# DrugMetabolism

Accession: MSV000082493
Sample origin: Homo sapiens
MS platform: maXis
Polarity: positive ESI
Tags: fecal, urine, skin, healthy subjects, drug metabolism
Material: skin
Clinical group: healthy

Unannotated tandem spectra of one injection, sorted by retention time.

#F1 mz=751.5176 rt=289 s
(751.5175 100)|(751.3903 1)

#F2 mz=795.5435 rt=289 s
(795.5436 100)|(791.5903 1)

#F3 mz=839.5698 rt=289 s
(839.5698 100)|(835.6152 1)

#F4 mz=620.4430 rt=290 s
(620.4423 100)|(540.0042 4)|(558.0126 2)

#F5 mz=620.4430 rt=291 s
(620.4429 100)|(540.0046 3)

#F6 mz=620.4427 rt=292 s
(620.4428 100)|(540.0054 2)

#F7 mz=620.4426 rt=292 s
(620.4429 100)|(540.0059 3)

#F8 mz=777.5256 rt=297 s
(445.2329 100)|(355.2825 89)|(446.2367 21)|(356.2851 21)
(389.1707 6)|(447.2380 4)

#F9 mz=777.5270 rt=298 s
(445.2336 100)|(355.2821 86)|(446.2367 23)|(356.2861 15)
(357.2910 5)|(447.2400 4)

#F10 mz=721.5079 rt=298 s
(721.5070 100)|(719.4754 3)|(392.3143 2)|(719.4336 2)
(133.0838 2)|(445.2278 1)|(385.1797 1)|(355.2843 1)
(718.3028 1)|(719.3314 1)|(393.3189 1)|(232.1264 1)
(124.0751 1)|(446.2279 1)

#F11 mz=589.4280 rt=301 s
(589.4289 100)|(409.3459 3)|(89.0541 1)|(587.4106 1)
(586.2186 1)|(410.3516 1)

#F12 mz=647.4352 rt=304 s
(647.4328 100)|(337.1070 45)|(643.9070 10)|(645.4138 10)
(133.0824 7)|(644.3929 7)|(338.1076 6)|(645.7433 6)
(645.2487 5)|(124.0758 4)|(166.0899 3)|(177.1044 3)
(80.0495 3)|(644.4727 3)

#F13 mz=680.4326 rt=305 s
(677.4810 100)|(677.3527 78)|(680.4322 61)|(678.4794 39)
(678.3556 36)|(365.1373 23)|(337.1034 18)|(366.1394 6)

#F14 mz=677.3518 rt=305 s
(677.3528 100)|(365.1334 30)|(337.1048 21)|(366.1380 9)
(675.4379 4)|(338.1045 4)|(133.0835 4)|(221.1248 4)
(576.4302 3)|(177.1077 3)|(89.0570 3)|(635.2956 3)
(675.0964 3)|(124.0796 2)

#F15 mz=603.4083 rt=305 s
(603.4095 100)|(133.0816 7)|(601.3834 6)|(601.4174 5)
(365.1337 4)|(600.3768 3)|(110.1024 3)|(177.1075 3)
(601.3047 3)|(177.1353 3)|(293.1818 3)|(337.1030 3)
(199.1271 2)|(455.2439 2)

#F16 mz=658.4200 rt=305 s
(658.4184 100)|(656.4403 7)|(575.4134 7)|(655.9367 7)
(89.0545 4)|(655.4996 4)|(576.4158 3)|(177.1069 3)
(647.4297 3)|(133.0851 3)|(199.1216 2)|(656.5030 2)
(232.1285 2)|(655.4515 2)

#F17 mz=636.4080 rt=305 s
(633.4543 100)|(636.4072 98)|(634.4561 37)|(633.9199 5)
(633.3216 5)|(177.1109 5)

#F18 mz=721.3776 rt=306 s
(721.3779 100)|(719.4398 14)|(337.1112 11)|(718.4549 7)
(718.9253 7)|(717.4228 6)|(718.5193 6)|(601.4317 5)
(641.4789 5)|(525.3527 5)|(309.2031 4)|(620.4447 4)
(717.4681 4)|(221.1367 4)

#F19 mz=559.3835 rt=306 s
(559.3842 100)|(557.4053 10)|(556.2880 10)|(89.0551 6)
(536.4102 6)|(557.2847 6)|(556.3742 5)|(556.8763 5)
(400.3386 4)|(237.1095 4)|(543.6448 4)|(555.8684 4)
(325.2768 4)|(539.3972 4)

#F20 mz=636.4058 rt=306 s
(636.4062 100)|(633.4538 83)|(634.4541 34)|(89.0550 5)
(633.9219 4)|(117.0877 3)

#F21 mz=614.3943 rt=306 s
(614.3923 100)|(89.0553 5)|(133.0822 5)|(612.4202 5)
(144.0732 3)|(611.9147 3)|(221.1343 2)|(415.2549 2)
(612.3788 2)|(188.0948 2)|(611.3939 2)|(611.4747 2)
(111.0670 1)|(611.3286 1)

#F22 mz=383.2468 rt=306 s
(107.0657 100)|(322.3093 36)|(381.3481 28)|(187.0261 27)
(381.3011 12)|(85.0982 11)|(89.0566 11)|(127.1370 10)
(145.1018 10)|(360.1816 8)|(381.2203 7)|(364.3005 7)
(109.0697 7)|(121.0967 7)

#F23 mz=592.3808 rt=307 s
(592.3793 100)|(589.4283 56)|(590.4305 21)|(89.0543 4)
(589.9028 4)|(285.2747 3)|(144.0739 3)|(581.3901 2)

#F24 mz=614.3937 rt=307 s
(614.3914 100)|(133.0841 7)|(177.1068 5)|(89.0537 5)
(337.1023 4)|(413.2532 4)|(611.8906 4)|(210.1250 3)
(241.2544 3)|(209.1194 3)|(221.0117 3)|(331.7421 3)
(603.4739 3)|(415.2439 3)

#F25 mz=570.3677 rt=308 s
(570.3648 100)|(133.0820 6)|(177.1121 5)|(567.3629 4)
(568.3751 4)|(567.3207 3)|(567.8565 3)|(124.0785 2)
(168.1044 2)|(89.0500 2)|(261.1063 2)|(102.0681 2)
(539.4108 2)|(188.0999 1)

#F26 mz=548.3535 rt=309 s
(548.3556 100)|(545.4027 55)|(546.4018 15)|(89.0542 8)
(546.3584 7)|(177.1107 4)|(206.1388 3)|(80.0499 3)
(133.0802 3)|(210.1106 3)|(97.0965 3)|(166.0871 2)
(124.0813 2)|(308.1979 2)

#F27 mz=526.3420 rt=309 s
(526.3400 100)|(523.6143 3)|(524.8413 3)|(133.0826 3)
(516.3362 2)|(523.3995 2)|(524.3330 2)|(210.1106 1)
(515.8573 1)|(523.8640 1)|(144.0779 1)|(221.1329 1)
(504.6041 1)|(505.3504 1)

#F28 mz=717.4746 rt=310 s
(717.4760 100)|(715.8508 33)|(715.7092 19)|(89.0553 16)
(133.0819 10)|(166.0896 9)|(177.1106 9)|(715.4402 8)
(254.1448 8)|(188.0992 7)|(124.0743 6)|(221.1392 6)
(715.2859 6)|(232.1242 5)

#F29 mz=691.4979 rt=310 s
(691.4953 100)|(133.0824 58)|(177.1093 54)|(89.0553 49)
(146.0913 28)|(124.0773 27)|(221.1360 20)|(168.1050 18)
(102.0615 16)|(188.1021 16)|(80.0488 16)|(166.0887 16)
(155.0962 15)|(210.1156 13)

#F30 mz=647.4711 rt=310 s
(647.4700 100)|(337.1028 14)|(133.0821 8)|(281.2411 5)
(645.3961 5)|(644.4323 4)|(221.1271 3)|(177.1089 3)
(188.1003 2)|(117.0915 2)|(645.8728 2)|(259.1405 2)
(281.9162 2)|(645.0023 2)

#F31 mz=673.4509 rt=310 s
(673.4501 100)|(133.0826 52)|(177.1094 45)|(124.0773 36)
(89.0543 31)|(146.0908 27)|(102.0637 19)|(221.1373 17)
(168.1055 17)|(188.1008 14)|(155.0960 14)|(199.1231 13)
(166.0871 13)|(210.1155 11)

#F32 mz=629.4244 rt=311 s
(629.4223 100)|(89.0546 5)|(166.0873 3)|(337.1013 3)
(188.1024 3)|(133.0831 3)|(177.1089 3)|(124.0746 3)
(168.1024 2)|(102.0626 2)|(210.1102 2)|(232.1253 2)
(87.0397 2)|(144.0743 2)

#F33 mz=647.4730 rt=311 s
(647.4703 100)|(133.0815 16)|(89.0553 12)|(177.1100 10)
(146.0906 10)|(337.1048 8)|(102.0619 7)|(124.0777 6)
(281.2477 5)|(221.1386 5)|(87.0398 4)|(188.1020 3)
(168.1044 3)|(199.1193 3)

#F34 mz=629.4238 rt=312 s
(629.4255 100)|(337.1063 11)|(133.0824 10)|(124.0762 10)
(177.1099 10)|(89.0559 6)|(146.0901 5)|(102.0616 5)
(221.1377 4)|(161.0567 3)|(199.1236 2)|(117.0866 2)
(168.1040 2)|(118.0906 2)

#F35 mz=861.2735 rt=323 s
(861.2704 100)|(133.0820 15)|(177.1098 13)|(89.0544 10)
(221.1372 7)|(117.0861 5)|(144.0749 5)|(166.0881 5)
(232.1291 4)|(243.1482 4)|(188.1013 4)|(210.1190 4)
(265.1604 4)|(276.1553 3)

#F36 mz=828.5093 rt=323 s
(828.5034 100)|(133.0830 19)|(177.1097 17)|(89.0553 15)
(826.7637 13)|(221.1369 7)|(117.0878 6)|(265.1631 5)
(166.0864 5)|(232.1276 4)|(243.1505 4)|(358.2685 4)
(199.1241 4)|(276.1545 3)

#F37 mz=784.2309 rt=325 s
(784.2257 100)|(133.0825 16)|(177.1102 10)|(89.0551 9)
(221.1367 8)|(780.5504 7)|(166.0878 5)|(144.0744 4)
(232.1291 4)|(254.1428 4)|(188.1026 3)|(87.0393 3)
(276.1563 3)|(190.1190 3)

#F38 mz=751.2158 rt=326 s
(751.2078 100)|(133.0819 17)|(177.1103 13)|(89.0546 9)
(166.0885 5)|(221.1356 5)|(146.0911 5)|(232.1268 4)
(188.1022 4)|(265.1622 4)|(199.1229 3)|(309.1860 3)
(117.0881 3)|(124.0782 3)

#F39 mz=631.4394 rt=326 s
(631.4393 100)|(177.1109 6)|(628.4067 6)|(133.0837 6)
(628.9131 4)|(144.0744 4)|(166.0845 3)|(199.1280 3)
(221.1371 3)|(89.0522 3)|(629.4133 3)|(294.8353 2)
(613.3426 2)|(629.4610 2)

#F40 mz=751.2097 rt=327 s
(751.2065 100)|(133.0820 11)|(89.0547 6)|(221.1355 5)
(177.1102 5)|(188.0999 4)|(155.0970 4)|(166.0867 3)
(232.1295 3)|(199.1223 3)|(117.0854 3)|(146.0909 3)
(210.1144 3)|(168.1058 2)

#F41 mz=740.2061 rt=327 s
(740.1995 100)|(177.1104 15)|(133.0838 12)|(89.0549 9)
(221.1374 5)|(188.1034 5)|(146.0915 4)|(210.1137 4)
(166.0861 4)|(232.1277 4)|(737.3969 4)|(199.1253 3)
(276.1526 3)|(254.1399 3)

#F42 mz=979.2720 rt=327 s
(979.2681 100)|(977.6149 9)|(977.2903 7)|(133.0827 3)
(964.2805 2)|(976.5770 1)|(385.3671 1)|(89.0547 1)
(975.6498 1)|(146.0951 1)|(177.1016 1)|(358.2664 1)
(975.5581 1)|(949.5751 1)

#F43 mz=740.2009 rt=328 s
(740.2017 100)|(736.3941 10)|(177.1088 9)|(309.2805 6)
(89.0539 6)|(144.0727 6)|(166.0874 6)|(133.0811 5)
(737.3952 5)|(210.1144 5)|(254.1414 4)|(737.4442 4)
(188.1028 4)|(729.4438 4)

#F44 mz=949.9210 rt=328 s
(949.9194 100)|(948.2685 11)|(947.9362 7)|(177.1114 5)
(133.0824 5)|(210.1121 3)|(117.0868 2)|(188.1000 2)
(928.2560 2)|(221.1382 2)|(199.1243 2)|(219.1185 2)
(232.1273 2)|(946.9542 2)

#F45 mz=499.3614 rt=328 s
(499.3594 100)|(497.3611 4)|(497.3896 3)|(313.2880 2)
(189.1171 1)|(210.1215 1)|(401.1949 1)|(265.2396 1)
(165.9638 1)|(244.1530 1)|(217.1971 1)|(196.9025 1)
(138.0329 1)|(314.2730 1)

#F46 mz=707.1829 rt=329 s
(707.1823 100)|(133.0826 10)|(703.4871 8)|(89.0544 5)
(177.1084 5)|(254.1413 3)|(705.4791 3)|(704.4907 3)
(188.0999 3)|(166.0906 3)|(87.0395 3)|(221.1360 3)
(365.1316 3)|(210.1159 2)

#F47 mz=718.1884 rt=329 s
(718.1863 100)|(133.0821 9)|(89.0546 5)|(144.0745 5)
(221.1359 4)|(188.1058 4)|(177.1106 4)|(715.4418 3)
(254.1398 3)|(716.4695 3)|(210.1156 3)|(166.0878 2)
(124.0801 2)|(85.0957 2)

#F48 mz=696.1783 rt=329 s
(696.1747 100)|(692.3718 19)|(693.3687 18)|(133.0830 11)
(177.1120 8)|(309.2771 6)|(188.1013 5)|(694.3687 5)
(210.1154 5)|(166.0888 4)|(89.0536 4)|(146.0898 3)
(124.0782 3)|(221.1345 3)

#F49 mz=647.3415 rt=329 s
(647.3418 100)|(567.4425 5)|(337.1046 4)|(527.3896 2)
(177.1113 1)|(568.4570 1)|(89.0540 1)|(644.4749 1)
(645.4600 1)|(528.3934 1)|(643.8604 1)|(117.0890 1)
(380.6859 1)|(124.0766 1)

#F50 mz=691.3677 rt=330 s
(691.3672 100)|(133.0830 3)|(89.0536 3)|(177.1096 2)
(188.1040 2)|(166.0865 2)|(689.1626 1)|(571.4225 1)
(674.1620 1)|(611.4694 1)|(688.1608 1)|(689.4121 1)
(688.4071 1)|(146.0900 1)

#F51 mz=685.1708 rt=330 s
(685.1688 100)|(133.0828 14)|(177.1097 14)|(89.0553 13)
(589.4332 11)|(683.4586 6)|(682.9584 6)|(144.0727 5)
(188.0998 5)|(590.4418 5)|(232.1260 4)|(309.1740 4)
(243.1508 3)|(301.8412 3)

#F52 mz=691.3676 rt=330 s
(691.3668 100)|(571.4197 2)|(133.0836 2)|(89.0564 2)
(177.1111 1)|(611.4698 1)|(221.1374 1)|(689.4891 1)
(144.0746 1)|(166.0868 1)|(612.4814 1)|(663.4309 1)
(688.4855 1)|(689.4102 1)

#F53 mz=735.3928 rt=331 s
(735.3948 100)|(733.5049 6)|(615.4507 4)|(655.5047 1)
(731.5356 1)|(616.4483 1)|(696.1794 1)|(732.5326 1)
(133.0813 1)|(695.9345 1)|(459.2820 1)|(617.4478 1)

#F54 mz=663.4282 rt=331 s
(663.4260 100)|(177.1111 6)|(661.4495 5)|(89.0538 5)
(133.0830 5)|(660.9534 3)|(221.1360 3)|(584.4635 3)
(155.0998 3)|(144.0729 3)|(589.4350 3)|(661.6531 3)
(421.2433 2)|(188.1017 2)

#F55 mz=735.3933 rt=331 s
(735.3936 100)|(733.5070 7)|(615.4438 2)|(655.5029 1)
(731.5219 1)|(656.5128 1)|(89.0546 1)|(133.0819 1)
(616.4431 1)

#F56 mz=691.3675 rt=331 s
(691.3685 100)|(689.4813 11)|(571.4221 4)|(611.4778 2)
(89.0549 2)|(177.1086 1)|(663.4368 1)|(572.4315 1)
(195.1345 1)|(688.5032 1)|(652.3911 1)|(133.0816 1)
(687.4683 1)

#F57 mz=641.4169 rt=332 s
(641.4167 100)|(133.0836 5)|(639.4402 5)|(89.0546 4)
(177.1082 4)|(144.0741 3)|(166.0860 3)|(124.0778 3)
(221.1314 3)|(188.1023 2)|(254.1436 2)|(638.9395 2)
(639.3951 2)|(639.8823 2)

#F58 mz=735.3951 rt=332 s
(735.3936 100)|(615.4412 4)|(733.5060 3)|(655.4984 2)
(177.1099 2)|(731.5231 1)|(133.0828 1)|(616.4445 1)
(656.5034 1)|(634.4579 1)|(89.0540 1)|(732.0523 1)
(732.5298 1)|(732.6586 1)

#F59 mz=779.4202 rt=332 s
(779.4196 100)|(659.4717 3)|(133.0810 3)|(776.5598 2)
(775.5167 2)|(777.5230 2)|(679.4904 1)|(699.5198 1)
(777.5761 1)|(678.4821 1)|(124.0767 1)|(303.2313 1)
(89.0572 1)|(177.1133 1)

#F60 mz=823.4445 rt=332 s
(823.4449 100)|(821.5633 4)|(722.5073 3)|(177.1096 2)
(820.5875 2)|(703.4893 2)|(819.5355 2)|(133.0791 2)
(821.3513 1)|(820.5478 1)|(820.4789 1)|(541.3722 1)
(188.1052 1)|(221.1382 1)

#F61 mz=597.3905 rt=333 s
(597.3907 100)|(595.4161 3)|(89.0542 3)|(594.9110 2)
(586.3972 2)|(177.1112 2)|(586.8987 2)|(133.0823 2)
(221.1318 2)|(595.5519 1)|(595.3275 1)|(124.0792 1)
(210.1166 1)|(188.1063 1)

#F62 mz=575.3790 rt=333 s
(575.3780 100)|(177.1100 3)|(133.0823 3)|(564.3931 2)
(573.4182 2)|(221.1361 1)|(89.0555 1)|(168.1013 1)
(554.0222 1)|(573.4622 1)|(166.0917 1)|(573.2823 1)
(124.0826 1)|(337.1016 1)

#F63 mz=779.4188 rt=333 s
(779.4193 100)|(777.5284 5)|(659.4699 3)|(133.0825 3)
(775.5237 2)|(776.5400 2)|(678.4818 1)|(700.5171 1)
(699.5267 1)|(660.4846 1)|(155.0934 1)|(465.3259 1)
(775.6564 1)|(679.4896 1)

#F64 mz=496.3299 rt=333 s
(496.3327 100)|(254.1427 4)|(381.2855 4)|(494.5814 3)
(493.3827 3)|(493.3341 2)|(441.2260 2)|(103.0456 2)
(439.3278 2)|(337.0894 2)|(435.3940 2)|(494.3181 2)
(177.1104 2)|(460.2903 2)

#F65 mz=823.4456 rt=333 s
(823.4451 100)|(821.5589 4)|(819.5486 4)|(820.5409 3)
(722.5058 2)|(703.4893 2)|(821.6276 1)|(177.1112 1)
(820.7438 1)|(199.1263 1)|(821.8011 1)|(221.1388 1)
(802.8356 1)|(819.1851 1)

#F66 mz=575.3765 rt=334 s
(575.3770 100)|(573.4025 2)|(133.0833 2)|(177.1109 2)
(564.3889 2)|(89.0544 2)|(102.0627 1)|(572.9047 1)
(210.1167 1)|(166.0887 1)|(337.1042 1)|(564.8809 1)
(111.1118 1)|(439.2571 1)

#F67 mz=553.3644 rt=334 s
(553.3634 100)|(550.6296 21)|(551.6357 8)|(551.3935 3)
(89.0544 3)|(177.1115 2)|(155.0983 2)|(550.3823 2)
(133.0809 2)|(417.2399 1)|(210.1161 1)|(97.0968 1)
(199.1238 1)|(551.3378 1)

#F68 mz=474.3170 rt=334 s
(474.3140 100)|(363.1683 34)|(455.3753 17)|(307.1067 14)
(471.3541 11)|(419.2382 9)|(125.0919 9)|(239.2394 9)
(420.2397 8)|(472.3721 8)|(456.3791 8)|(313.2649 8)
(97.0955 7)|(421.2332 6)

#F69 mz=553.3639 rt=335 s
(553.3640 100)|(550.6295 26)|(551.6353 13)|(551.3849 2)
(89.0572 2)|(542.3677 2)|(133.0816 2)|(542.8715 2)
(188.1003 2)|(550.3736 1)|(543.3716 1)|(177.1084 1)
(166.0890 1)

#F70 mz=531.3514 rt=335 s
(531.3514 100)|(529.4091 4)|(177.1109 2)|(529.3660 2)
(133.0836 2)|(89.0564 2)|(155.0965 1)|(144.0774 1)
(188.1011 1)|(475.3088 1)|(528.3636 1)|(520.8623 1)
(102.0632 1)|(212.1288 1)

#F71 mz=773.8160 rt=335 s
(773.8176 100)|(133.0794 9)|(770.4619 7)|(771.4861 7)
(771.5816 7)|(771.8089 6)|(770.7228 6)|(113.1300 6)
(772.1608 6)|(177.1115 6)|(328.3183 5)|(233.1749 5)
(771.8979 5)|(89.0588 4)

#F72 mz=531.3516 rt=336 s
(531.3509 100)|(529.4050 4)|(89.0536 1)|(520.8629 1)
(520.3638 1)|(166.0885 1)|(177.1114 1)|(419.2365 1)
(254.1512 1)|(232.1334 1)|(133.0831 1)|(219.1168 1)
(528.4173 1)|(221.1180 1)

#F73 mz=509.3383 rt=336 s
(509.3379 100)|(89.0540 2)|(133.0826 2)|(188.1022 1)
(177.1093 1)|(467.3517 1)|(507.3598 1)|(83.0826 1)
(166.0898 1)|(144.0730 1)|(373.2128 1)|(210.1161 1)
(97.0973 1)|(199.1226 1)

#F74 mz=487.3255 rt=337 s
(487.3253 100)|(485.3664 28)|(485.2557 3)|(485.4294 2)
(379.7789 2)|(221.1281 2)|(424.0866 2)|(89.0516 2)
(213.1426 1)|(313.2715 1)|(210.1094 1)|(271.1445 1)
(476.8126 1)|(287.1774 1)

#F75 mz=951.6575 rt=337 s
(951.6583 100)|(949.5809 2)|(133.0837 1)|(947.6708 1)
(377.2976 1)|(949.8426 1)|(89.0535 1)|(947.7103 1)
(948.6711 1)|(497.3327 1)|(949.4616 1)|(253.1681 1)
(385.2351 1)|(797.3073 1)

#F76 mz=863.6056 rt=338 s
(863.6058 100)|(861.5895 1)|(860.6423 1)|(859.6439 1)

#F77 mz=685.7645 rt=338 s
(685.7623 100)|(684.1156 10)|(133.0811 7)|(683.7758 4)
(177.1092 4)|(683.5191 4)|(89.0552 4)|(682.4125 4)
(124.0767 3)|(102.0630 3)|(683.3920 3)|(683.6345 3)
(374.7460 3)|(297.0981 2)

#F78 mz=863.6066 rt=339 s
(863.6066 100)|(859.6372 1)|(861.5943 1)|(861.2649 1)
(860.6678 1)|(861.5568 1)|(177.1099 1)

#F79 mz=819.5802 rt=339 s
(819.5789 100)|(816.6371 1)

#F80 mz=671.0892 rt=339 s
(671.0851 100)|(667.4507 10)|(668.4529 9)|(667.7894 9)
(669.4411 9)|(669.4910 6)|(244.1617 6)|(177.1191 5)
(89.0572 5)|(668.1160 5)|(232.1297 4)|(667.9852 4)
(667.6552 4)|(587.0204 4)

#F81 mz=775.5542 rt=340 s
(775.5535 100)|(771.6017 1)

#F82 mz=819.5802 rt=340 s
(819.5804 100)|(815.6312 1)|(133.0835 1)|(817.5318 1)
(817.5893 1)

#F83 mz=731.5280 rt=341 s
(731.5275 100)

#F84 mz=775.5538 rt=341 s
(775.5524 100)|(775.4407 1)

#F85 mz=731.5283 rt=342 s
(731.5278 100)

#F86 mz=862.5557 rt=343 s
(862.5546 100)|(860.5806 6)|(860.0734 4)|(133.0815 2)
(177.1109 2)|(188.1033 2)|(89.0522 1)|(166.0848 1)
(377.2186 1)|(221.1346 1)|(859.5945 1)|(223.1616 1)
(858.6129 1)|(359.7710 1)

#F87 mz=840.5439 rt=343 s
(840.5405 100)|(838.5655 8)|(838.0618 5)|(836.5820 3)
(837.5706 3)|(177.1102 2)|(89.0531 1)|(221.1389 1)
(808.0426 1)|(188.1010 1)|(808.5392 1)|(133.0838 1)

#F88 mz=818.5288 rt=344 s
(818.5277 100)|(816.5507 7)|(816.0505 6)|(133.0821 2)
(177.1104 2)|(785.5215 1)|(786.0167 1)|(89.0562 1)
(221.1329 1)

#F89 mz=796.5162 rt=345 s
(796.5153 100)|(794.5354 5)|(794.0376 5)|(133.0831 2)
(177.1100 2)|(89.0550 1)|(144.0734 1)|(763.5129 1)
(210.1177 1)|(221.1377 1)|(254.1412 1)|(764.0124 1)
(166.0875 1)|(786.5235 1)

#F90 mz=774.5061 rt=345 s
(774.5023 100)|(772.0234 6)|(772.5261 6)|(133.0832 3)
(177.1099 2)|(89.0562 1)|(221.1387 1)|(166.0887 1)
(265.1648 1)|(243.1553 1)|(188.1021 1)|(199.1221 1)

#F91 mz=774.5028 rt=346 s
(774.5017 100)|(772.0246 6)|(772.5242 6)|(133.0824 2)
(177.1098 1)|(89.0548 1)|(741.4965 1)|(742.0027 1)
(188.1015 1)|(221.1375 1)|(144.0762 1)|(763.5049 1)
